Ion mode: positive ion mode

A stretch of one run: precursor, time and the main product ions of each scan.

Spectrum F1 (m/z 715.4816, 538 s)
{715.484, 100}
{309.282, 16}
{307.280, 10}
{713.959, 10}
{713.529, 9}
{310.287, 8}
{713.483, 7}
{713.354, 6}
{712.432, 6}
{201.004, 6}
{267.118, 5}
{551.524, 5}
{620.944, 5}
{459.293, 5}
{488.305, 5}
{712.567, 5}
{445.788, 4}
{555.881, 4}
{600.634, 4}
{713.411, 4}
{213.186, 4}
{250.173, 4}

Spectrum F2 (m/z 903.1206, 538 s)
{903.119, 100}
{901.610, 33}
{117.090, 17}
{899.617, 13}
{900.606, 8}
{331.217, 6}
{309.280, 6}
{900.176, 5}
{283.263, 5}
{900.248, 5}
{901.504, 5}
{543.379, 5}
{853.577, 5}
{431.231, 5}
{584.787, 5}
{652.360, 5}
{664.434, 5}
{299.252, 5}
{702.026, 4}
{877.165, 4}
{900.715, 4}
{901.107, 4}

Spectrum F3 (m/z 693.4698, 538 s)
{693.464, 100}
{691.476, 20}
{310.280, 19}
{283.821, 16}
{309.289, 15}
{691.955, 15}
{190.902, 13}
{690.005, 12}
{307.276, 11}
{406.272, 11}
{137.107, 11}
{690.438, 11}
{117.100, 10}
{155.146, 10}
{377.998, 10}
{691.700, 10}
{223.151, 9}
{392.258, 9}
{689.687, 9}
{263.240, 9}
{328.224, 9}
{342.213, 9}

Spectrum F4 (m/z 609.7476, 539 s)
{609.743, 100}
{186.123, 13}
{607.422, 12}
{244.141, 9}
{608.062, 8}
{79.056, 8}
{429.310, 7}
{606.376, 7}
{267.179, 6}
{139.072, 6}
{607.752, 6}
{405.371, 6}
{608.154, 6}
{485.760, 5}
{589.388, 5}
{81.030, 5}
{133.087, 5}
{182.036, 5}
{285.008, 5}
{302.960, 5}
{309.285, 5}
{466.799, 5}

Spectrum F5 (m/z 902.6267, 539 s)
{902.622, 100}
{900.135, 15}
{900.654, 9}
{899.637, 9}
{899.598, 7}
{899.693, 7}
{899.071, 7}
{233.174, 6}
{900.586, 6}
{891.615, 6}
{737.499, 6}
{822.222, 5}
{737.994, 5}
{880.157, 5}
{899.540, 5}
{899.854, 5}
{901.078, 5}
{212.138, 5}
{795.888, 5}
{184.068, 5}
{195.099, 4}
{547.617, 4}

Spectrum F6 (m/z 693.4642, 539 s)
{693.468, 100}
{309.282, 27}
{691.470, 22}
{307.276, 19}
{139.073, 13}
{691.623, 13}
{117.093, 12}
{639.411, 12}
{359.075, 11}
{190.909, 11}
{263.232, 11}
{89.059, 11}
{386.218, 10}
{667.463, 10}
{673.466, 10}
{246.243, 10}
{282.274, 10}
{437.344, 10}
{312.943, 9}
{327.202, 9}
{671.763, 9}
{526.017, 9}

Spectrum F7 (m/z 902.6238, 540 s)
{902.625, 100}
{825.038, 7}
{899.590, 6}
{215.147, 6}
{899.124, 5}
{244.168, 5}
{901.118, 5}
{898.585, 5}
{899.675, 5}
{898.875, 4}
{233.176, 4}
{900.386, 4}
{656.894, 4}
{901.037, 4}
{822.527, 3}
{900.499, 3}
{564.380, 3}
{273.154, 3}
{900.104, 3}
{87.041, 3}
{736.991, 3}
{309.273, 3}

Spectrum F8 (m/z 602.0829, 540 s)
{411.363, 100}
{412.366, 37}
{317.173, 13}
{413.366, 11}
{267.174, 7}
{599.394, 7}
{600.410, 6}
{412.314, 5}
{147.080, 5}
{341.036, 5}
{371.240, 5}
{380.746, 5}
{245.172, 5}
{272.140, 5}
{229.148, 5}
{447.211, 5}
{319.191, 4}
{380.272, 4}
{121.064, 4}
{149.098, 4}
{600.478, 4}
{599.495, 4}

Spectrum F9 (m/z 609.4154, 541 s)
{609.415, 100}
{606.451, 17}
{607.390, 12}
{215.144, 12}
{108.089, 10}
{183.087, 9}
{186.123, 8}
{521.812, 8}
{117.963, 7}
{588.604, 7}
{382.164, 7}
{313.183, 6}
{551.152, 6}
{378.249, 6}
{405.226, 6}
{525.855, 6}
{604.282, 6}
{599.246, 6}
{213.167, 5}
{329.192, 5}
{225.167, 5}
{261.131, 5}

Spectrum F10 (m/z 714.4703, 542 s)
{714.474, 100}
{711.499, 44}
{99.079, 41}
{711.993, 35}
{473.397, 31}
{712.502, 31}
{471.223, 27}
{511.877, 26}
{712.771, 26}
{248.910, 24}
{350.182, 24}
{244.169, 23}
{431.279, 23}
{711.584, 23}
{712.662, 23}
{412.330, 22}
{201.155, 21}
{334.243, 21}
{344.725, 21}
{308.269, 20}
{309.275, 20}
{696.983, 20}

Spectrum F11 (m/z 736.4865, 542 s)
{736.489, 100}
{323.259, 29}
{651.419, 19}
{734.439, 19}
{556.824, 17}
{712.767, 17}
{311.298, 16}
{715.913, 16}
{283.149, 15}
{733.501, 15}
{310.276, 14}
{734.493, 14}
{157.124, 14}
{467.312, 14}
{734.946, 14}
{308.241, 14}
{313.226, 13}
{464.309, 13}
{571.524, 13}
{712.520, 13}
{723.400, 13}
{189.078, 13}

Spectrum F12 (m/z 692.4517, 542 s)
{692.461, 100}
{690.482, 34}
{117.093, 30}
{286.860, 30}
{137.134, 29}
{689.488, 29}
{199.167, 28}
{641.281, 26}
{688.886, 25}
{301.938, 25}
{81.065, 24}
{283.265, 24}
{310.273, 22}
{190.902, 21}
{489.406, 21}
{87.045, 20}
{431.075, 20}
{166.047, 19}
{177.119, 19}
{223.086, 19}
{423.365, 19}
{429.411, 19}

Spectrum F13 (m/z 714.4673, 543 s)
{714.468, 100}
{712.792, 19}
{711.564, 13}
{712.474, 12}
{232.104, 11}
{307.268, 11}
{400.353, 11}
{501.476, 11}
{654.737, 11}
{695.953, 11}
{712.060, 11}
{333.180, 11}
{711.198, 11}
{89.054, 10}
{309.277, 10}
{310.282, 10}
{323.255, 10}
{371.220, 10}
{117.089, 9}
{284.152, 9}
{623.148, 9}
{233.145, 9}

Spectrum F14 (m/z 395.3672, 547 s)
{395.370, 100}
{393.207, 16}
{143.012, 15}
{85.103, 14}
{133.101, 13}
{81.070, 13}
{241.189, 12}
{137.062, 11}
{145.101, 11}
{191.021, 11}
{174.988, 9}
{131.083, 9}
{201.183, 8}
{157.097, 7}
{161.132, 7}
{375.220, 7}
{99.116, 6}
{139.142, 6}
{152.144, 6}
{187.143, 6}
{257.214, 6}
{111.109, 6}

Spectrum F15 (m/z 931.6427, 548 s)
{931.636, 100}
{927.580, 18}
{847.532, 15}
{175.126, 12}
{882.105, 12}
{929.645, 12}
{256.201, 11}
{928.631, 11}
{850.609, 11}
{866.894, 11}
{243.154, 10}
{909.014, 10}
{929.159, 10}
{857.050, 10}
{927.644, 10}
{928.483, 10}
{140.071, 9}
{516.176, 9}
{763.213, 9}
{765.579, 9}
{283.270, 9}
{553.373, 9}

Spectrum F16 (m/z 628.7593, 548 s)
{628.760, 100}
{101.099, 16}
{625.033, 15}
{185.114, 12}
{190.899, 10}
{625.328, 10}
{437.285, 9}
{624.957, 9}
{125.059, 8}
{244.166, 8}
{421.166, 8}
{625.943, 8}
{331.239, 7}
{131.062, 7}
{117.087, 7}
{133.098, 7}
{245.976, 7}
{251.252, 7}
{626.920, 7}
{614.487, 7}
{263.157, 6}
{270.182, 6}

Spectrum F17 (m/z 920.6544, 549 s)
{273.183, 100}
{117.089, 95}
{918.111, 80}
{917.124, 79}
{918.591, 76}
{916.605, 73}
{917.640, 68}
{331.219, 64}
{919.095, 61}
{367.275, 45}
{115.075, 43}
{917.599, 42}
{677.975, 41}
{918.657, 39}
{330.218, 37}
{917.434, 36}
{121.066, 32}
{491.384, 32}
{845.552, 32}
{893.598, 32}
{918.334, 32}
{157.120, 31}

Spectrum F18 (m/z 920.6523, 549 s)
{916.625, 100}
{273.184, 64}
{917.119, 57}
{789.984, 54}
{117.096, 45}
{917.659, 44}
{313.193, 40}
{244.168, 40}
{331.224, 34}
{918.131, 34}
{838.552, 30}
{834.040, 29}
{273.696, 28}
{648.110, 28}
{301.708, 26}
{918.247, 26}
{233.175, 26}
{916.698, 26}
{115.075, 25}
{215.151, 25}
{417.768, 23}
{245.936, 23}

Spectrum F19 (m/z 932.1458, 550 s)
{932.147, 100}
{930.636, 41}
{847.558, 15}
{928.659, 15}
{929.668, 15}
{929.618, 12}
{848.060, 10}
{847.100, 10}
{922.958, 8}
{179.090, 8}
{926.366, 8}
{880.572, 7}
{364.150, 7}
{929.319, 7}
{639.390, 7}
{871.560, 7}
{928.121, 7}
{853.534, 6}
{920.521, 6}
{760.522, 6}
{175.129, 6}
{240.165, 6}

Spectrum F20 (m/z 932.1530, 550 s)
{932.142, 100}
{930.636, 22}
{929.661, 22}
{929.138, 11}
{928.688, 7}
{885.854, 7}
{916.349, 7}
{930.580, 7}
{844.607, 6}
{713.414, 6}
{393.422, 6}
{821.889, 6}
{928.161, 6}
{846.036, 5}
{848.564, 5}
{886.394, 5}
{597.360, 5}
{622.023, 5}
{693.105, 5}
{797.593, 5}
{405.375, 4}
{662.816, 4}

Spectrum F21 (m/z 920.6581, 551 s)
{916.622, 100}
{175.131, 88}
{917.126, 86}
{917.625, 57}
{918.955, 43}
{789.995, 37}
{918.625, 37}
{918.135, 36}
{187.135, 27}
{231.156, 27}
{329.212, 27}
{447.295, 25}
{314.205, 23}
{790.995, 22}
{429.276, 21}
{117.090, 21}
{545.353, 21}
{185.113, 20}
{838.054, 20}
{917.469, 20}
{918.541, 20}
{373.249, 20}

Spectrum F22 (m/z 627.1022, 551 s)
{624.034, 100}
{623.031, 12}
{625.036, 11}
{457.992, 6}
{247.938, 5}
{542.013, 5}
{624.088, 5}
{477.981, 4}
{190.903, 4}
{243.939, 4}
{541.007, 4}
{333.957, 4}
{231.912, 4}
{265.933, 4}
{317.168, 4}
{413.988, 4}
{415.980, 4}
{624.422, 4}
{603.586, 3}
{623.956, 3}
{287.949, 3}
{244.939, 3}

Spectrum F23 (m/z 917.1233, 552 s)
{917.124, 100}
{244.171, 45}
{175.132, 43}
{914.943, 27}
{272.186, 24}
{115.074, 23}
{915.100, 22}
{914.605, 21}
{913.704, 20}
{273.192, 20}
{313.209, 18}
{795.549, 17}
{729.152, 17}
{826.693, 17}
{834.557, 17}
{159.139, 16}
{301.207, 16}
{669.400, 16}
{789.985, 16}
{831.456, 16}
{913.092, 16}
{915.421, 16}

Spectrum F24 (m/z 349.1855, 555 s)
{349.184, 100}
{347.186, 19}
{179.110, 6}
{307.195, 5}
{85.099, 4}
{123.094, 4}
{124.074, 4}
{204.048, 4}
{217.034, 4}
{177.138, 3}
{216.062, 3}
{128.085, 3}
{135.089, 3}
{171.116, 2}

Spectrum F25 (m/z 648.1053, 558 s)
{648.104, 100}
{645.428, 19}
{646.482, 14}
{214.136, 12}
{644.941, 11}
{264.268, 10}
{416.254, 9}
{645.493, 9}
{646.363, 9}
{229.086, 8}
{233.041, 8}
{365.142, 8}
{184.006, 8}
{301.205, 7}
{471.256, 7}
{644.343, 7}
{105.072, 7}
{213.111, 7}
{558.092, 7}
{108.082, 6}
{215.145, 6}
{228.816, 6}

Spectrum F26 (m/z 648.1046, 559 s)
{648.107, 100}
{645.448, 20}
{175.133, 16}
{476.339, 12}
{264.276, 12}
{185.118, 12}
{629.885, 10}
{165.114, 10}
{117.100, 10}
{265.271, 10}
{479.254, 10}
{646.399, 10}
{233.179, 9}
{445.263, 9}
{509.231, 9}
{194.153, 9}
{274.202, 9}
{139.111, 9}
{488.994, 9}
{496.336, 8}
{101.086, 8}
{420.331, 8}

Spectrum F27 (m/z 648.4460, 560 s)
{648.441, 100}
{81.031, 17}
{645.368, 13}
{101.061, 11}
{287.195, 10}
{646.544, 10}
{137.061, 10}
{645.411, 10}
{645.518, 10}
{195.144, 9}
{223.139, 9}
{645.475, 9}
{107.091, 9}
{215.138, 9}
{588.547, 9}
{207.172, 8}
{311.291, 8}
{430.298, 8}
{575.617, 8}
{631.611, 8}
{645.956, 8}
{231.012, 7}

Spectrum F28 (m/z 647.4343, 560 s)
{647.439, 100}
{284.097, 26}
{644.899, 22}
{497.839, 21}
{482.315, 19}
{269.227, 19}
{642.453, 19}
{309.277, 18}
{85.102, 17}
{349.270, 17}
{483.369, 17}
{82.946, 16}
{215.129, 16}
{265.273, 16}
{368.268, 16}
{592.358, 16}
{391.333, 15}
{553.344, 15}
{576.538, 15}
{151.056, 15}
{235.131, 15}
{308.045, 15}

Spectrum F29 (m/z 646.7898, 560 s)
{244.162, 100}
{645.167, 96}
{121.076, 89}
{438.295, 83}
{166.130, 78}
{643.090, 78}
{215.150, 76}
{147.067, 70}
{411.356, 65}
{156.095, 61}
{646.789, 61}
{469.196, 59}
{630.446, 59}
{644.460, 57}
{483.144, 54}
{545.304, 54}
{628.450, 54}
{207.100, 52}
{644.019, 52}
{496.333, 50}
{629.606, 50}
{328.038, 48}

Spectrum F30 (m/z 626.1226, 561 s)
{623.032, 100}
{624.032, 18}
{622.028, 14}
{541.011, 6}
{245.936, 4}
{540.002, 3}
{559.016, 3}
{393.969, 3}
{227.926, 3}
{331.956, 2}
{247.936, 2}
{558.007, 2}

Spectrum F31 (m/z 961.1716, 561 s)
{961.161, 100}
{959.661, 32}
{958.690, 12}
{958.627, 9}
{190.902, 8}
{788.502, 8}
{907.921, 7}
{956.654, 7}
{950.694, 7}
{957.665, 7}
{906.909, 7}
{958.063, 7}
{173.071, 6}
{888.678, 6}
{274.184, 6}
{353.072, 6}
{936.329, 6}
{959.585, 6}
{458.793, 6}
{896.189, 6}
{83.086, 5}
{743.321, 5}

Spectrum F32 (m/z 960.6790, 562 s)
{960.668, 100}
{874.810, 12}
{880.602, 12}
{958.623, 10}
{858.081, 10}
{503.302, 8}
{866.707, 8}
{899.645, 8}
{225.108, 7}
{716.990, 7}
{524.835, 7}
{918.521, 7}
{181.153, 7}
{758.994, 7}
{953.817, 7}
{956.642, 6}
{958.422, 6}
{117.099, 6}
{475.443, 6}
{905.960, 6}
{282.864, 6}
{474.400, 6}

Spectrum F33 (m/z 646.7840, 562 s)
{267.174, 100}
{233.155, 76}
{175.130, 67}
{503.350, 62}
{336.181, 55}
{644.952, 55}
{379.244, 53}
{151.114, 52}
{244.161, 50}
{307.155, 48}
{187.075, 47}
{97.098, 45}
{305.228, 45}
{468.320, 45}
{304.735, 43}
{311.096, 43}
{399.317, 43}
{79.054, 41}
{115.075, 41}
{245.221, 41}
{554.369, 41}
{253.246, 40}

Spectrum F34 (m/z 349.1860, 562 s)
{349.185, 100}
{347.165, 9}
{84.038, 6}
{275.106, 6}
{347.219, 5}
{157.096, 4}
{194.094, 4}
{162.068, 4}
{166.018, 4}

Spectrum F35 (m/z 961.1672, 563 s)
{961.164, 100}
{959.650, 18}
{958.687, 11}
{352.812, 10}
{913.989, 10}
{608.856, 9}
{797.013, 9}
{133.086, 9}
{946.501, 9}
{944.609, 8}
{177.167, 8}
{545.358, 8}
{915.060, 8}
{934.168, 8}
{462.877, 8}
{959.144, 8}
{335.284, 7}
{574.355, 7}
{602.787, 7}
{349.185, 7}
{157.127, 6}
{159.100, 6}

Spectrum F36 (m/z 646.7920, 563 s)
{181.117, 100}
{175.128, 98}
{115.076, 95}
{138.095, 88}
{320.242, 86}
{633.160, 86}
{141.090, 81}
{273.179, 79}
{438.280, 79}
{408.762, 74}
{238.128, 72}
{284.857, 72}
{186.123, 70}
{316.969, 67}
{546.277, 67}
{644.437, 67}
{493.750, 65}
{264.264, 63}
{349.207, 63}
{431.232, 63}
{642.218, 63}
{161.134, 60}

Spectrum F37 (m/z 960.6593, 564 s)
{960.665, 100}
{957.699, 6}
{617.067, 6}
{727.977, 6}
{877.892, 6}
{953.930, 6}
{234.175, 6}
{637.640, 6}
{203.132, 5}
{283.256, 5}
{363.180, 5}
{930.074, 5}
{958.189, 5}
{151.132, 5}
{199.132, 5}
{729.398, 5}
{875.066, 5}
{881.101, 5}
{734.978, 4}
{911.509, 4}
{957.256, 4}
{325.280, 4}

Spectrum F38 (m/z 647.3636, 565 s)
{647.363, 100}
{117.092, 35}
{484.192, 32}
{340.238, 30}
{644.462, 24}
{645.433, 23}
{645.499, 23}
{137.110, 22}
{291.217, 21}
{447.304, 21}
{248.162, 20}
{638.391, 20}
{331.234, 20}
{587.520, 19}
{599.388, 19}
{195.093, 18}
{233.036, 18}
{181.082, 18}
{502.560, 18}
{643.542, 18}
{115.069, 17}
{329.251, 17}

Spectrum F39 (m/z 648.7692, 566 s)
{648.769, 100}
{646.453, 17}
{247.832, 13}
{125.083, 11}
{186.135, 10}
{563.362, 10}
{326.215, 10}
{267.186, 9}
{283.148, 8}
{338.169, 8}
{218.111, 8}
{552.845, 8}
{229.922, 8}
{101.081, 8}
{185.117, 8}
{544.354, 7}
{108.089, 7}
{364.249, 7}
{155.155, 7}
{417.218, 7}
{457.365, 7}
{644.835, 7}

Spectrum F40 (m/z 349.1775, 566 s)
{349.182, 100}
{347.175, 14}
{111.112, 9}
{207.146, 8}
{227.179, 8}
{289.131, 8}
{98.982, 7}
{127.110, 7}
{205.168, 6}
{115.073, 5}
{118.968, 5}

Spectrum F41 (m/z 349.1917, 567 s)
{349.187, 100}
{291.130, 7}
{269.150, 7}
{191.071, 7}
{281.135, 6}
{182.021, 5}
{173.124, 5}
{233.114, 5}
{331.178, 5}
{347.175, 4}
{347.264, 4}
{181.037, 4}

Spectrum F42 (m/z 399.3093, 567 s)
{399.309, 100}
{117.959, 11}
{397.327, 9}
{233.072, 9}
{338.124, 9}
{188.977, 8}
{375.946, 8}
{347.989, 7}
{190.904, 7}
{115.962, 7}
{119.082, 7}
{191.901, 6}
{235.093, 6}
{210.893, 6}
{90.972, 6}
{340.119, 6}
{397.294, 6}
{264.989, 5}
{289.990, 5}
{364.984, 5}

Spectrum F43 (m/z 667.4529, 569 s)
{667.456, 100}
{302.212, 19}
{664.457, 17}
{621.427, 14}
{313.202, 14}
{328.079, 14}
{552.346, 13}
{624.944, 13}
{665.454, 12}
{467.322, 11}
{613.051, 11}
{305.865, 11}
{310.314, 11}
{460.284, 9}
{331.081, 9}
{604.412, 9}
{665.531, 9}
{81.033, 9}
{229.072, 9}
{229.156, 9}
{266.846, 9}
{286.818, 8}

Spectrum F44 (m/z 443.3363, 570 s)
{443.335, 100}
{123.040, 17}
{441.347, 15}
{261.003, 10}
{117.962, 9}
{182.087, 8}
{441.206, 8}
{281.139, 8}
{180.953, 8}
{374.990, 8}
{181.085, 7}
{173.075, 6}
{165.085, 6}
{325.020, 6}
{385.145, 6}
{217.091, 6}
{395.440, 6}
{441.240, 5}

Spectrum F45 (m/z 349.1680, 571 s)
{347.176, 100}
{347.225, 66}
{279.128, 64}
{123.045, 57}
{98.987, 49}
{115.076, 45}
{135.078, 40}
{137.093, 40}
{304.152, 36}
{347.134, 36}
{280.176, 34}
{346.976, 34}

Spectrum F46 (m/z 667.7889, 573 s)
{667.787, 100}
{81.031, 7}
{665.449, 7}
{108.085, 7}
{663.299, 6}
{99.078, 6}
{175.130, 6}
{664.449, 6}
{660.118, 5}
{424.304, 5}
{247.826, 5}
{440.233, 5}
{664.783, 5}
{267.179, 4}
{665.499, 4}
{441.208, 4}
{165.108, 4}
{215.147, 4}
{574.197, 4}
{642.455, 4}
{659.860, 4}
{99.117, 4}

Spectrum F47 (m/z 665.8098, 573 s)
{608.416, 100}
{186.128, 96}
{495.257, 88}
{117.092, 84}
{467.314, 82}
{663.453, 80}
{378.291, 78}
{402.157, 68}
{286.823, 66}
{327.075, 66}
{662.435, 60}
{267.182, 58}
{81.016, 56}
{100.087, 56}
{223.104, 56}
{305.197, 56}
{659.783, 56}
{663.402, 56}
{590.835, 54}
{244.166, 52}
{346.260, 52}
{427.226, 52}

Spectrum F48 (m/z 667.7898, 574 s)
{667.784, 100}
{665.453, 10}
{117.088, 9}
{582.581, 6}
{640.499, 6}
{460.650, 6}
{487.326, 6}
{627.444, 6}
{137.120, 5}
{389.356, 5}
{215.153, 5}
{329.092, 5}
{333.175, 5}
{625.389, 5}
{665.401, 5}
{305.207, 5}
{309.247, 5}
{665.162, 5}
{665.548, 5}
{665.648, 5}
{348.700, 4}
{379.248, 4}

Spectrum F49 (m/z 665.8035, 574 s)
{663.461, 100}
{327.074, 72}
{117.091, 57}
{175.129, 52}
{213.129, 51}
{156.096, 41}
{166.096, 37}
{501.128, 37}
{629.945, 37}
{251.044, 35}
{447.282, 35}
{594.899, 35}
{157.096, 33}
{377.214, 33}
{429.947, 33}
{173.158, 31}
{181.086, 31}
{186.124, 31}
{286.150, 31}
{659.454, 31}
{111.117, 30}
{137.106, 30}

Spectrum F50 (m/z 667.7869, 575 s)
{667.788, 100}
{117.092, 5}
{665.444, 3}
{267.178, 2}
{157.122, 2}
{608.390, 2}
{244.168, 2}
{215.145, 2}
{665.371, 2}
{186.122, 2}
{233.174, 2}
{248.163, 2}
{664.461, 2}
{99.080, 2}
{108.084, 2}
{273.188, 1}
{609.398, 1}
{284.818, 1}
{301.701, 1}
{583.392, 1}
{664.668, 1}
{666.134, 1}

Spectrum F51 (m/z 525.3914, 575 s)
{522.598, 100}
{523.598, 60}
{190.903, 14}
{525.385, 10}
{163.112, 7}
{523.549, 6}
{281.142, 6}
{523.190, 6}
{327.003, 5}
{137.059, 5}
{151.068, 5}
{183.002, 4}
{195.093, 4}
{523.339, 4}
{149.140, 4}
{191.904, 4}
{184.883, 4}
{385.178, 4}
{255.080, 4}
{337.113, 4}
{396.312, 4}
{311.151, 3}

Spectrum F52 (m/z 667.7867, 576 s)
{667.785, 100}
{665.433, 10}
{247.831, 6}
{137.106, 5}
{186.127, 4}
{563.396, 4}
{261.117, 4}
{157.122, 4}
{620.643, 4}
{623.394, 4}
{117.090, 3}
{325.218, 3}
{601.230, 3}
{380.747, 3}
{449.229, 3}
{503.311, 3}
{666.133, 3}
{249.072, 3}
{561.367, 3}
{215.139, 3}
{543.403, 3}
{523.362, 3}

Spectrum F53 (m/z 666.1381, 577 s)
{664.483, 100}
{495.268, 99}
{353.233, 65}
{117.091, 58}
{313.196, 51}
{174.016, 49}
{187.919, 49}
{200.121, 49}
{664.132, 49}
{495.830, 47}
{146.110, 46}
{327.077, 46}
{545.874, 44}
{286.859, 43}
{363.911, 43}
{87.048, 42}
{99.083, 42}
{137.107, 40}
{139.071, 40}
{247.843, 40}
{317.054, 40}
{342.215, 40}

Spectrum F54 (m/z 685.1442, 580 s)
{683.473, 100}
{130.098, 68}
{247.158, 66}
{610.349, 66}
{680.856, 66}
{301.130, 64}
{233.181, 61}
{286.182, 59}
{501.253, 59}
{500.672, 52}
{321.194, 50}
{681.520, 50}
{117.956, 48}
{332.235, 48}
{518.334, 48}
{525.843, 48}
{244.181, 46}
{403.237, 46}
{680.269, 46}
{166.121, 45}
{682.448, 43}
{235.099, 39}

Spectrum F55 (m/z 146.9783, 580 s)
{123.964, 100}
{133.959, 35}
{146.978, 14}
{131.962, 14}
{124.951, 6}
{132.967, 6}
{115.050, 6}
{121.967, 4}
{103.943, 4}

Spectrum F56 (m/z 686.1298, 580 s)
{686.127, 100}
{682.983, 65}
{683.446, 50}
{283.265, 44}
{305.870, 38}
{286.189, 33}
{281.242, 29}
{683.849, 27}
{525.321, 25}
{682.495, 25}
{684.461, 25}
{109.061, 24}
{81.069, 23}
{496.336, 23}
{683.315, 23}
{428.349, 22}
{573.392, 22}
{568.434, 21}
{646.010, 21}
{224.104, 20}
{279.179, 20}
{683.524, 20}

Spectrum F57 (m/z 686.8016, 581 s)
{686.801, 100}
{685.152, 22}
{517.261, 17}
{521.124, 14}
{165.090, 14}
{228.825, 13}
{283.196, 12}
{380.253, 12}
{115.075, 11}
{81.032, 11}
{215.147, 10}
{247.166, 10}
{402.274, 10}
{306.210, 10}
{369.125, 10}
{403.263, 10}
{681.532, 10}
{286.182, 9}
{195.142, 9}
{225.148, 9}
{403.240, 9}
{656.823, 9}

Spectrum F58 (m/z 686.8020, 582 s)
{686.800, 100}
{684.964, 11}
{435.291, 8}
{684.758, 8}
{684.473, 8}
{117.092, 8}
{625.216, 8}
{677.356, 7}
{367.270, 7}
{156.095, 7}
{215.144, 7}
{385.178, 7}
{193.081, 6}
{636.223, 6}
{249.131, 6}
{369.777, 6}
{481.136, 6}
{186.124, 6}
{290.160, 6}
{457.401, 6}
{554.400, 6}
{647.653, 6}

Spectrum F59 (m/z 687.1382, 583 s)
{687.137, 100}
{684.457, 27}
{685.441, 25}
{683.481, 14}
{223.092, 12}
{175.135, 11}
{685.361, 9}
{659.897, 8}
{351.218, 7}
{604.371, 7}
{619.444, 7}
{262.096, 7}
{350.219, 7}
{681.919, 7}
{684.971, 7}
{685.115, 7}
{272.186, 7}
{450.304, 7}
{309.850, 6}
{588.409, 6}
{685.311, 6}
{459.281, 6}

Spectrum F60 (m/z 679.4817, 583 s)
{677.454, 100}
{677.117, 74}
{676.787, 37}
{677.785, 35}
{117.092, 15}
{302.705, 15}
{286.203, 15}
{467.304, 14}
{379.233, 13}
{669.487, 12}
{429.785, 10}
{264.289, 10}
{264.267, 10}
{525.344, 10}
{563.369, 9}
{434.729, 9}
{676.108, 9}
{228.148, 8}
{559.361, 8}
{253.872, 8}
{335.177, 8}
{660.664, 8}
